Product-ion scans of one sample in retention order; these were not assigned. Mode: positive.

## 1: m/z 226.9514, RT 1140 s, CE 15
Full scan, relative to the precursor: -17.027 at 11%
#  Mass  Relative intensity
1  149.9040  81
2  152.9018  62
3  168.9225  67
4  175.8860  100
5  205.7632  74

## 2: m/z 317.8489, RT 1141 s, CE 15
#  Mass  Relative intensity
1  152.9017  77
2  174.1390  94
3  186.8777  84
4  195.8499  77
5  200.9271  90
6  227.8175  81
7  242.8707  100
8  244.8618  77
9  250.8221  81
10  257.8619  87

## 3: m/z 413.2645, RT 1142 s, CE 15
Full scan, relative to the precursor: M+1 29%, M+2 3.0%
#  Mass  Relative intensity
1  177.9549  70
2  234.8687  65
3  242.9147  54
4  265.8096  56
5  277.7688  84
6  283.8503  56
7  284.7987  95
8  301.1333  96
9  355.8006  100
10  397.3067  58

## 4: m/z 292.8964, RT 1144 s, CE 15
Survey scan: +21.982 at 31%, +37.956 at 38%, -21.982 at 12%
#  Mass  Relative intensity
1  135.0472  76
2  168.0388  62
3  169.8661  90
4  172.8636  76
5  187.8750  83
6  205.8511  83
7  206.9005  93
8  209.8791  100
9  224.9102  88
10  247.8824  71

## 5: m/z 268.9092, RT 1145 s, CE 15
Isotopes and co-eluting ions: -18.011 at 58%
#  Mass  Relative intensity
1  100.1016  20
2  123.9972  33
3  147.9617  61
4  162.9056  29
5  180.9472  34
6  187.8321  22
7  198.9271  32
8  208.0676  23
9  209.8741  100
10  211.8799  20

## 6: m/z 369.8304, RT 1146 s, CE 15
#  Mass  Relative intensity
1  136.0636  71
2  186.9177  67
3  223.8018  57
4  233.8649  50
5  249.8303  100
6  265.8082  50
7  291.8156  62
8  295.8480  62
9  306.3807  71
10  354.8109  60

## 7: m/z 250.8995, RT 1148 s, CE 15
#  Mass  Relative intensity
1  112.9930  72
2  116.9320  100
3  132.9024  45
4  151.9194  58
5  154.0783  82
6  163.0393  67
7  164.8060  45
8  176.8950  61
9  194.9111  48

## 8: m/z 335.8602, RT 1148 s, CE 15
#  Mass  Relative intensity
1  142.0081  51
2  171.8601  41
3  180.9238  40
4  187.8512  100
5  189.8745  39
6  206.9005  59
7  255.8504  85
8  271.8468  81
9  278.8301  47
10  291.8745  44

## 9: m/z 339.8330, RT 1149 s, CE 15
#  Mass  Relative intensity
1  140.9662  95
2  204.8302  79
3  204.8364  72
4  206.8935  74
5  207.8846  72
6  242.8199  100
7  276.8459  64
8  279.8582  67
9  282.8826  62
10  283.2579  62

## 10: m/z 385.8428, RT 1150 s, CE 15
#  Mass  Relative intensity
1  204.8897  46
2  243.0772  51
3  247.9447  52
4  277.8347  64
5  319.7999  49
6  327.8182  100
7  340.8351  49
8  341.8441  59
9  348.8112  48
10  353.8087  49

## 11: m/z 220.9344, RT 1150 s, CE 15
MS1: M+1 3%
#  Mass  Relative intensity
1  151.9130  100

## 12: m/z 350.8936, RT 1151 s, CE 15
#  Mass  Relative intensity
1  156.8893  40
2  188.8408  51
3  192.8828  63
4  204.8335  60
5  204.8462  52
6  206.8273  40
7  214.8587  38
8  244.8641  48
9  278.8539  38
10  314.7854  100

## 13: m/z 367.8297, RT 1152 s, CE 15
#  Mass  Relative intensity
1  144.9308  55
2  188.8605  100
3  205.0946  73
4  218.8823  67
5  252.8596  65
6  275.8476  60
7  284.9622  60
8  309.7960  93
9  310.8039  60
10  312.7756  53

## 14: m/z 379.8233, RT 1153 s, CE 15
#  Mass  Relative intensity
1  112.0259  62
2  124.0492  73
3  178.9040  67
4  227.8127  70
5  245.0587  58
6  254.9888  67
7  307.8018  60
8  324.8643  100
9  352.0190  73
10  363.8146  77

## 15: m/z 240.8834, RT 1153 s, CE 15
#  Mass  Relative intensity
1  189.7632  73
2  196.9094  73
3  217.5424  100

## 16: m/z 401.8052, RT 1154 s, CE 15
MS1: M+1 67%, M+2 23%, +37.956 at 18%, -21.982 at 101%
#  Mass  Relative intensity
1  180.8915  53
2  231.8062  100
3  235.0460  75
4  235.2765  88
5  290.8448  59
6  308.8649  55
7  311.8564  100
8  333.8704  63
9  354.8043  100
10  394.2237  63

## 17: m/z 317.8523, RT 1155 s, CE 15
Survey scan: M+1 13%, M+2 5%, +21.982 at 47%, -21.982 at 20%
#  Mass  Relative intensity
1  154.9069  69
2  180.8973  90
3  211.8521  76
4  220.8819  68
5  232.8362  79
6  249.0158  79
7  251.8510  76
8  260.8869  100
9  262.8673  90
10  291.0202  76

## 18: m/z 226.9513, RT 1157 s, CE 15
#  Mass  Relative intensity
1  149.9060  100
2  151.9250  68

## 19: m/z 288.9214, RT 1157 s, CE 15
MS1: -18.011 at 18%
#  Mass  Relative intensity
1  112.0541  44
2  140.9564  100
3  143.1680  39
4  144.8670  58
5  192.8646  52
6  229.8765  73
7  240.8631  74
8  240.9023  48
9  265.0050  70
10  286.7898  44

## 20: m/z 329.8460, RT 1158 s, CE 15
#  Mass  Relative intensity
1  130.9134  65
2  184.0198  37
3  214.9201  53
4  249.8363  100
5  250.8348  45
6  251.8326  42
7  251.8587  37
8  287.8484  52
9  290.8374  37
10  314.8493  43

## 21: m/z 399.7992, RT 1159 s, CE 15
#  Mass  Relative intensity
1  132.9889  45
2  145.9322  27
3  214.9157  35
4  248.8271  100
5  249.8199  35
6  254.8444  61
7  278.8318  27
8  302.8207  42
9  326.2802  31
10  353.7838  27

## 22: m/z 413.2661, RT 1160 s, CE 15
#  Mass  Relative intensity
1  107.8972  38
2  117.9882  100
3  220.8298  63
4  235.8873  50
5  257.9791  54
6  258.8674  59
7  264.8020  41
8  265.8109  76
9  283.8173  96
10  286.7974  63

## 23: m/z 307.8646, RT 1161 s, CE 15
#  Mass  Relative intensity
1  171.8592  6
2  192.8717  5
3  209.8722  100
4  210.8730  15
5  210.8826  13
6  212.8909  7
7  216.8564  4
8  227.8841  24
9  238.2520  6
10  250.8992  28

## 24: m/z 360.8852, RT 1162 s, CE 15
#  Mass  Relative intensity
1  177.1504  37
2  179.8318  25
3  201.0535  22
4  202.0682  25
5  206.8988  100
6  252.9142  26
7  264.7598  34
8  283.8605  21
9  289.8449  20
10  297.8438  44

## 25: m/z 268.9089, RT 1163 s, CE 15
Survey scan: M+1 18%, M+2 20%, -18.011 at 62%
#  Mass  Relative intensity
1  163.0617  41
2  169.0631  39
3  172.9614  87
4  198.9308  100
5  210.8829  95
6  212.8769  39
7  233.8583  49
8  239.1648  51
9  252.8936  66
10  262.7185  51

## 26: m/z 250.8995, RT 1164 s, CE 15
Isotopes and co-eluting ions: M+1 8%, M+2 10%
#  Mass  Relative intensity
1  116.9300  22
2  123.0953  100
3  128.8735  49
4  132.9049  25
5  134.8967  34
6  142.9088  37
7  143.8396  21
8  177.0932  34
9  188.8699  29
10  204.8332  49

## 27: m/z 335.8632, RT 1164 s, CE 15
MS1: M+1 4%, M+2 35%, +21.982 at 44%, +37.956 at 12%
#  Mass  Relative intensity
1  132.9021  42
2  136.0603  56
3  157.1323  35
4  178.9171  40
5  179.1655  25
6  185.8912  30
7  195.8848  49
8  216.9271  39
9  255.8508  100
10  289.6942  42

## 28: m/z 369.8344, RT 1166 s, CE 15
#  Mass  Relative intensity
1  212.8643  61
2  213.0663  84
3  237.1153  57
4  251.8423  57
5  263.9882  61
6  267.8467  68
7  281.8039  61
8  295.7992  100
9  311.7950  64
10  350.8058  66

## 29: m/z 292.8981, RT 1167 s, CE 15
#  Mass  Relative intensity
1  153.8855  50
2  163.0756  100
3  164.8302  60
4  174.8579  53
5  192.8713  53
6  204.8359  71
7  204.9266  61
8  209.8716  76
9  215.0863  61
10  240.8803  53

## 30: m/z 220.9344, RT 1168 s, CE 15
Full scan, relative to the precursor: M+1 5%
#  Mass  Relative intensity
1  103.9095  62
2  111.8945  73
3  134.9002  62
4  176.0158  78
5  184.1975  100

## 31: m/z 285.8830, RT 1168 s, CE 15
#  Mass  Relative intensity
1  134.9435  16
2  192.8721  15
3  209.8721  100
4  210.8686  14
5  212.8736  10
6  213.2727  15
7  227.8842  28
8  229.8747  13
9  242.9306  11
10  283.8962  13

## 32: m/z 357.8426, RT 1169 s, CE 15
#  Mass  Relative intensity
1  206.8997  65
2  218.0977  66
3  224.9128  100
4  224.9174  37
5  237.8305  40
6  237.9198  32
7  249.8424  43
8  254.8418  54
9  254.8509  43
10  260.0184  33

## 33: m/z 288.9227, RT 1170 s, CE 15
#  Mass  Relative intensity
1  107.9805  43
2  131.8436  87
3  148.0654  61
4  152.9693  67
5  187.1262  50
6  201.8818  43
7  215.8279  100
8  233.8615  46
9  245.9386  63
10  251.8980  46

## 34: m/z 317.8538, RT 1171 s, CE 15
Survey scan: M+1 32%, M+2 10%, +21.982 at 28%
#  Mass  Relative intensity
1  169.0873  81
2  204.8645  69
3  209.0372  64
4  213.2232  60
5  216.8178  57
6  220.8884  64
7  224.8857  71
8  254.9026  64
9  262.8215  100
10  267.8211  81

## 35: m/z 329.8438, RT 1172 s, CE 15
#  Mass  Relative intensity
1  139.0544  31
2  196.8457  22
3  196.8852  22
4  210.8893  27
5  218.9537  23
6  249.8297  100
7  269.8398  23
8  270.8498  27
9  287.8507  22
10  290.8616  29

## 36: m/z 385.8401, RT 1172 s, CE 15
#  Mass  Relative intensity
1  151.9897  26
2  244.7952  28
3  254.8469  37
4  256.8535  58
5  265.8241  29
6  268.8594  27
7  295.8426  33
8  322.8364  28
9  329.8031  28
10  339.0152  100

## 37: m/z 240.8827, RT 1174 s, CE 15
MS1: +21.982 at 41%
#  Mass  Relative intensity
1  104.1065  53
2  143.0415  50
3  153.8939  53
4  157.0235  82
5  168.9253  59
6  183.9124  71
7  205.0116  82
8  233.2457  100

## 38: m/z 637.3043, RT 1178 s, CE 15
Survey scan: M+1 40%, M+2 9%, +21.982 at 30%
#  Mass  Relative intensity
1  360.2174  65
2  455.6974  62
3  459.2195  67
4  463.7249  65
5  466.6849  73
6  513.6549  100
7  531.7322  67
8  571.6766  65
9  579.2236  65
10  594.6951  70

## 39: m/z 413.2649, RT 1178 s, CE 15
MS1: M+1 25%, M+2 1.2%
#  Mass  Relative intensity
1  259.9099  67
2  288.8578  69
3  302.8258  80
4  310.7893  70
5  317.6979  100
6  349.8003  69
7  355.7667  84
8  356.7623  69
9  358.7714  67
10  396.7794  80

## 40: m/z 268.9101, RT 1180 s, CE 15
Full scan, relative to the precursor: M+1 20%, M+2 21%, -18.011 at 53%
#  Mass  Relative intensity
1  122.9521  89
2  140.9923  81
3  145.1464  100
4  154.9136  61
5  171.8566  63
6  180.9148  93
7  192.8715  93
8  208.8850  44
9  210.8767  93
10  253.9023  59

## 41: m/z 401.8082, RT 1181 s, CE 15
#  Mass  Relative intensity
1  230.0685  70
2  271.8338  72
3  295.8067  51
4  312.8587  53
5  328.7982  58
6  337.8127  63
7  347.7449  100
8  347.8148  70
9  368.8255  58
10  383.7569  54

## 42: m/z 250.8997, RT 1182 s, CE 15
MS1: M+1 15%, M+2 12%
#  Mass  Relative intensity
1  120.9095  63
2  133.9135  77
3  151.9250  100
4  178.9069  97
5  182.0782  70
6  182.8869  67
7  184.9260  83
8  187.8292  76
9  189.8666  57
10  212.9185  70

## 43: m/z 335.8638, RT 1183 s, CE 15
#  Mass  Relative intensity
1  150.1337  90
2  153.9326  75
3  177.2166  79
4  189.8654  71
5  218.0951  100
6  224.9119  77
7  232.8529  94
8  280.8684  77
9  317.8492  92
10  325.9487  73

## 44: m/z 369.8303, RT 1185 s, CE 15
#  Mass  Relative intensity
1  158.0403  87
2  206.1040  68
3  225.9566  100
4  248.8272  96
5  252.8760  58
6  263.7903  60
7  267.0009  55
8  309.7965  75
9  315.2766  64
10  351.1636  85

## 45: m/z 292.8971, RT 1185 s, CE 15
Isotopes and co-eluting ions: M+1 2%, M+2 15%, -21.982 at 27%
#  Mass  Relative intensity
1  147.8460  51
2  162.8790  85
3  174.9361  42
4  177.0593  60
5  185.8752  43
6  203.2318  100
7  211.8707  53
8  223.9751  43
9  234.8251  55
10  279.1352  43

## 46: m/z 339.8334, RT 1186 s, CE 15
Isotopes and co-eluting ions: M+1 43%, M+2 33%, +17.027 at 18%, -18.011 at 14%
#  Mass  Relative intensity
1  132.0838  58
2  173.0887  100
3  204.9064  54
4  218.8693  57
5  223.8508  62
6  235.8800  81
7  251.8664  62
8  262.8673  52
9  268.8719  54
10  293.8230  62

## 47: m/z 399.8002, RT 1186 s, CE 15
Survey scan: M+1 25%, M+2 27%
#  Mass  Relative intensity
1  140.9201  66
2  223.8835  50
3  245.8119  50
4  248.8212  100
5  274.0583  50
6  307.3608  77
7  323.8054  50
8  324.8054  64
9  345.7184  79
10  365.7530  66

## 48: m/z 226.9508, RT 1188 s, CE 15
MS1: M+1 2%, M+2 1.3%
#  Mass  Relative intensity
1  124.9544  100
2  132.9046  83
3  154.9316  48
4  156.8899  69
5  174.9936  50
6  180.9854  62
7  189.8654  38
8  202.2057  45

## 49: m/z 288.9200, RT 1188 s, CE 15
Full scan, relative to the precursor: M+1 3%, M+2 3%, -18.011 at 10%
#  Mass  Relative intensity
1  115.8530  49
2  187.8870  60
3  206.8997  69
4  210.8658  41
5  210.8750  100
6  210.8828  45
7  211.8663  97
8  211.8774  50
9  228.8826  77
10  251.9045  56

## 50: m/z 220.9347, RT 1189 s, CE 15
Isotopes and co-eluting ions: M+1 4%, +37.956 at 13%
#  Mass  Relative intensity
1  132.9039  71
2  178.0791  100

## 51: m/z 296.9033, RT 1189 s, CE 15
#  Mass  Relative intensity
1  134.9424  14
2  171.8595  100
3  177.8851  13
4  189.8652  24
5  190.8751  15
6  193.8754  12
7  209.8745  35
8  211.8901  12
9  217.8648  12
10  251.8724  12

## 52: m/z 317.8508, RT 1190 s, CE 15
#  Mass  Relative intensity
1  192.8676  48
2  196.9014  52
3  205.8902  44
4  211.8617  40
5  215.8243  100
6  218.8596  42
7  256.8547  50
8  274.8211  71
9  274.9746  52
10  290.8299  62

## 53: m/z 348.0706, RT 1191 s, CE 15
#  Mass  Relative intensity
1  112.8876  27
2  136.0624  98
3  204.8338  100
4  213.8657  21
5  220.9890  19
6  222.8383  33
7  226.0046  32
8  249.8348  35
9  249.8441  25
10  305.1711  26

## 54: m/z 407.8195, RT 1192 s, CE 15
#  Mass  Relative intensity
1  167.9171  39
2  181.1177  27
3  224.9100  32
4  264.7986  100
5  276.8281  29
6  299.8075  32
7  328.9942  43
8  342.9297  36
9  371.7965  30
10  372.6649  61

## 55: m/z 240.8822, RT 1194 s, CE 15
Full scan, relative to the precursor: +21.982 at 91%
#  Mass  Relative intensity
1  151.9250  100
2  172.8619  60
3  207.8774  60

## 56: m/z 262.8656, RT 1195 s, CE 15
#  Mass  Relative intensity
1  162.0320  25
2  174.8781  40
3  190.8986  26
4  205.8511  26
5  206.8781  100
6  218.8951  39

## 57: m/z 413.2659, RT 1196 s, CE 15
#  Mass  Relative intensity
1  116.0456  65
2  230.8400  52
3  260.7720  70
4  269.1425  85
5  272.8103  50
6  283.8199  50
7  312.0531  52
8  350.7548  87
9  356.8142  52
10  413.2598  100

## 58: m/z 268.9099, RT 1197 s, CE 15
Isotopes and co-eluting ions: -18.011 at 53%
#  Mass  Relative intensity
1  117.0070  45
2  166.7918  100
3  178.8984  63
4  182.8692  43
5  206.9060  71
6  209.8723  73
7  210.8820  65
8  211.0903  43
9  226.0469  61
10  227.7555  80

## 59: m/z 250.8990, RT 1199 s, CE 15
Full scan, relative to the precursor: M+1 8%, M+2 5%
#  Mass  Relative intensity
1  104.9703  65
2  132.9015  56
3  132.9064  100
4  133.9146  99
5  161.9208  51
6  169.8917  45
7  179.9519  90
8  192.8642  79
9  198.8593  82
10  225.0714  57

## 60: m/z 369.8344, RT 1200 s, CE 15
#  Mass  Relative intensity
1  172.9470  60
2  191.8620  77
3  200.8985  56
4  236.2943  58
5  238.8730  60
6  248.8313  92
7  277.2721  65
8  312.8296  100
9  327.1167  65
10  334.8141  88

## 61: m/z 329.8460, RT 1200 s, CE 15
#  Mass  Relative intensity
1  200.8370  21
2  208.8328  22
3  214.9176  27
4  224.8412  19
5  232.8272  30
6  233.8381  22
7  249.8330  100
8  269.8775  19
9  271.3179  27
10  287.8487  46

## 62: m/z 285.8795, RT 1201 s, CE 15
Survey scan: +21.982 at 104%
#  Mass  Relative intensity
1  149.9157  9
2  171.8626  11
3  192.8690  51
4  200.0835  12
5  209.8740  100
6  227.8846  46
7  228.8982  10
8  240.2557  17
9  250.8991  11
10  268.9041  11

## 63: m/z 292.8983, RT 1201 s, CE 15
#  Mass  Relative intensity
1  116.9305  49
2  173.8732  64
3  177.1491  77
4  182.9323  49
5  192.8693  74
6  206.8892  91
7  216.8561  59
8  220.8856  51
9  233.8348  74
10  260.0966  100

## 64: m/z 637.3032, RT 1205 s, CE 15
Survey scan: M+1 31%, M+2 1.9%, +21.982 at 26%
#  Mass  Relative intensity
1  136.0618  71
2  355.0346  68
3  359.7834  78
4  380.8708  85
5  394.1610  73
6  456.6712  71
7  460.7899  100
8  486.7492  71
9  495.6978  73
10  619.0203  98

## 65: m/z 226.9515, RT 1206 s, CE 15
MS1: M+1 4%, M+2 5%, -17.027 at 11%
#  Mass  Relative intensity
1  110.9030  37
2  162.9695  71
3  167.8711  76
4  168.9228  71
5  169.8725  49
6  175.8987  100

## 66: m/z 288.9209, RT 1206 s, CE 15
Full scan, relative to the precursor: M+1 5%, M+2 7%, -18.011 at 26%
#  Mass  Relative intensity
1  158.0016  65
2  172.8608  76
3  206.8483  68
4  210.8557  68
5  211.8584  65
6  212.8746  82
7  212.8803  59
8  228.8816  88
9  230.0159  100
10  240.9568  85

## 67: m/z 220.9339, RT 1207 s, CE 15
#  Mass  Relative intensity
1  107.0600  50
2  119.0852  66
3  127.1214  100
4  132.9043  43
5  134.9754  59
6  151.9201  57
7  157.1384  52
8  164.0220  61
9  174.8780  43
10  180.0752  48

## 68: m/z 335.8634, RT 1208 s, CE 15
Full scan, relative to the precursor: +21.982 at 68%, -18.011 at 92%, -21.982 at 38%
#  Mass  Relative intensity
1  123.0848  85
2  200.8862  70
3  204.8303  100
4  226.0858  76
5  237.8847  94
6  241.3061  91
7  241.9277  76
8  277.7934  76
9  278.8318  88
10  330.8463  85

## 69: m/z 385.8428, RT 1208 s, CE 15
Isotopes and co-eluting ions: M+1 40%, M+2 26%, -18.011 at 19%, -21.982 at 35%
#  Mass  Relative intensity
1  156.8892  80
2  180.0829  100
3  216.8290  74
4  234.8434  72
5  240.8390  65
6  264.7996  67
7  267.7960  80
8  298.7989  70
9  313.8236  83
10  317.8553  67

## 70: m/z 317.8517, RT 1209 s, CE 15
#  Mass  Relative intensity
1  117.0702  50
2  182.9356  78
3  186.8927  52
4  192.8525  59
5  194.8820  63
6  195.9070  100
7  197.8758  61
8  225.8740  65
9  290.8326  61
10  300.8890  59

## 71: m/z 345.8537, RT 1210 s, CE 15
#  Mass  Relative intensity
1  136.0606  100
2  167.9509  19
3  204.8306  44
4  204.8377  79
5  214.8223  24
6  266.8336  23
7  267.8476  42
8  287.8482  21
9  294.8235  28
10  307.8644  26

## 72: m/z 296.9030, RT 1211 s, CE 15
#  Mass  Relative intensity
1  136.8780  21
2  171.8600  100
3  174.1706  31
4  189.8686  54
5  200.8361  28
6  209.8710  34
7  211.8905  28
8  233.8550  33
9  233.8609  44
10  255.8789  29

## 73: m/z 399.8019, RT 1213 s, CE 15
#  Mass  Relative intensity
1  181.0494  85
2  196.8882  81
3  218.9553  77
4  230.8199  57
5  241.0691  64
6  277.0503  81
7  287.0627  55
8  320.7466  100
9  339.9957  57
10  342.7756  74

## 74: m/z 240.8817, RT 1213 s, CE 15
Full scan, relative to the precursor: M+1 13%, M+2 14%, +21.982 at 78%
#  Mass  Relative intensity
1  186.0893  100
2  200.7218  100

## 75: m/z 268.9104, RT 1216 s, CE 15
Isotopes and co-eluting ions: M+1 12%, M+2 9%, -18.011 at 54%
#  Mass  Relative intensity
1  132.9034  53
2  134.0175  51
3  136.0616  70
4  147.9030  66
5  171.8591  74
6  192.8695  100
7  209.8747  100
8  210.8778  70
9  220.8814  49
10  228.8915  98

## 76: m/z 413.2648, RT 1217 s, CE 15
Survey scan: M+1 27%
#  Mass  Relative intensity
1  115.0605  60
2  188.8668  51
3  236.8289  100
4  265.8093  60
5  276.7990  57
6  276.8256  68
7  283.1804  48
8  291.1811  54
9  327.8088  52
10  355.8101  68

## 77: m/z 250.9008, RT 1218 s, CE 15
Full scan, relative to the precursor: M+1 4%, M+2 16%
#  Mass  Relative intensity
1  109.0483  32
2  129.9647  30
3  132.9088  39
4  133.9101  30
5  162.0779  100
6  167.9453  50
7  180.9062  38
8  180.9273  64
9  194.9114  46
10  218.9369  30

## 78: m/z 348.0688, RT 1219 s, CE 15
#  Mass  Relative intensity
1  136.0613  80
2  140.9133  20
3  204.8309  34
4  204.8352  100
5  249.8309  33
6  264.8268  21
7  265.8282  21
8  266.8318  30
9  284.8416  26
10  293.8297  22

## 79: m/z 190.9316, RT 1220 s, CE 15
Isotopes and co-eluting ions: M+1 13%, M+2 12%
#  Mass  Relative intensity
1  107.0470  62
2  107.0514  40
3  130.9246  69
4  132.9058  100
5  135.0420  35
6  148.9074  33
7  170.9178  69

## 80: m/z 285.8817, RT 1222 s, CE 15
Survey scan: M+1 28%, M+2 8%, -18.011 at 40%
#  Mass  Relative intensity
1  128.8758  22
2  161.0494  20
3  192.8706  15
4  209.8695  29
5  209.8745  100
6  209.8808  20
7  229.8844  11
8  239.8888  13
9  247.8823  16
10  267.9051  11

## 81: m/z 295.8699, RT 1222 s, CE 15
#  Mass  Relative intensity
1  105.9967  19
2  116.9290  27
3  171.8576  100
4  189.8652  22
5  194.8759  19
6  233.8581  21
7  247.8789  24
8  251.8648  19
9  255.8778  22
10  266.0661  38

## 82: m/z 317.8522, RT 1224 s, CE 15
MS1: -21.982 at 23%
#  Mass  Relative intensity
1  120.1586  100
2  132.9040  49
3  177.0302  66
4  189.8697  51
5  212.8497  68
6  229.8779  47
7  233.9061  99
8  258.8574  49
9  258.8962  60
10  269.8439  47

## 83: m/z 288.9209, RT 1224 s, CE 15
#  Mass  Relative intensity
1  128.0981  56
2  153.1058  44
3  200.9295  54
4  211.8709  80
5  212.9442  43
6  213.7936  37
7  230.8365  44
8  233.8546  50
9  233.9066  100
10  242.9025  48

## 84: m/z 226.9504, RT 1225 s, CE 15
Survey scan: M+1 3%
#  Mass  Relative intensity
1  132.9036  100
2  144.9350  65
3  168.9172  68
4  180.0736  52

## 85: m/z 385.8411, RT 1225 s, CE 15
#  Mass  Relative intensity
1  214.8644  72
2  256.8501  100
3  257.0500  52
4  320.8835  46
5  322.7657  34
6  334.3818  34
7  340.0057  32
8  351.7887  36
9  369.7903  39
10  371.8032  53

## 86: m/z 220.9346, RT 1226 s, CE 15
#  Mass  Relative intensity
1  149.8791  71
2  150.9429  100
3  203.9427  77
4  207.2204  100

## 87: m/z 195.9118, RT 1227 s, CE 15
#  Mass  Relative intensity
1  101.1650  49
2  110.3933  100
3  118.7993  30
4  141.0687  70
5  156.9002  77
6  184.1452  70

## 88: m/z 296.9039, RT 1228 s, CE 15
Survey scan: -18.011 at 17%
#  Mass  Relative intensity
1  171.8621  44
2  173.8587  18
3  181.1082  18
4  189.8688  30
5  192.8727  29
6  207.8779  22
7  209.8733  100
8  217.8613  37
9  246.8587  18
10  261.8993  23

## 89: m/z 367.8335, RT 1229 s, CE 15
#  Mass  Relative intensity
1  119.0356  59
2  131.8638  74
3  142.0666  100
4  155.8591  50
5  234.8481  50
6  276.8295  61
7  282.8040  63
8  308.8101  59
9  333.7426  50
10  343.6949  57

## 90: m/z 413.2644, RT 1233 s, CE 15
#  Mass  Relative intensity
1  197.1065  40
2  204.0255  82
3  248.7792  53
4  250.8012  43
5  257.8317  42
6  274.8593  48
7  331.7986  75
8  355.8011  42
9  366.7593  100
10  398.1505  80

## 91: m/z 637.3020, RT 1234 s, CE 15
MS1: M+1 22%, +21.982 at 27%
#  Mass  Relative intensity
1  136.0645  60
2  161.1106  89
3  384.6939  100
4  386.8115  53
5  418.9595  60
6  473.2473  68
7  526.1870  55
8  531.6616  70
9  546.6962  66
10  593.6869  70

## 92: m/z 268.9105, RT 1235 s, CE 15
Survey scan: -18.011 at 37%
#  Mass  Relative intensity
1  135.8708  43
2  138.0890  25
3  156.8640  34
4  171.8595  25
5  189.8715  48
6  192.8736  51
7  209.8747  58
8  210.8866  100
9  234.8823  35
10  252.9453  25

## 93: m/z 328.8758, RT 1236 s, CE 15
#  Mass  Relative intensity
1  159.0814  33
2  184.9450  39
3  209.8713  54
4  217.8411  100
5  217.8499  35
6  249.8277  59
7  269.8361  59
8  270.8560  47
9  287.8531  95
10  288.7947  35

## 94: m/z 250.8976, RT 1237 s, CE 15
#  Mass  Relative intensity
1  116.8940  41
2  133.1325  54
3  133.8656  50
4  141.0499  52
5  149.1057  46
6  151.9208  100
7  160.9309  45
8  194.9064  79
9  212.8349  50
10  221.1341  52

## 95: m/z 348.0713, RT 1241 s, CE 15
#  Mass  Relative intensity
1  119.0374  97
2  136.0633  54
3  204.8299  100
4  218.8855  30
5  240.8503  29
6  248.8306  32
7  249.2986  35
8  266.8302  26
9  270.7926  42
10  270.8398  28

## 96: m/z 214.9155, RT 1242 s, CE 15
#  Mass  Relative intensity
1  112.2855  100

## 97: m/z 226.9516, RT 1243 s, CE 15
#  Mass  Relative intensity
1  117.9924  100
2  135.1584  59
3  136.9330  43
4  172.1054  57
5  184.0907  34
6  210.9495  45

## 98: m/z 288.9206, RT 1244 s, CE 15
#  Mass  Relative intensity
1  116.9321  41
2  132.9039  58
3  138.9216  100
4  150.0570  61
5  176.0683  45
6  185.1219  41
7  202.2513  39
8  202.8936  55
9  210.8638  42
10  220.9320  39

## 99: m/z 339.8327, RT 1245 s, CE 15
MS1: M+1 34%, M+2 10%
#  Mass  Relative intensity
1  113.0058  54
2  161.9473  58
3  173.0001  54
4  205.8710  94
5  207.0758  88
6  241.1093  58
7  271.8763  77
8  293.6760  75
9  301.1138  67
10  317.7190  100

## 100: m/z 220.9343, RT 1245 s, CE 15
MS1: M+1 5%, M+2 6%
#  Mass  Relative intensity
1  119.0865  50
2  124.9166  50
3  133.9089  80
4  133.9135  98
5  134.9171  50
6  142.9184  55
7  150.9165  52
8  150.9635  100
9  153.0688  70
10  200.1032  48

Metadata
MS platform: Waters SYNAPT G2-S
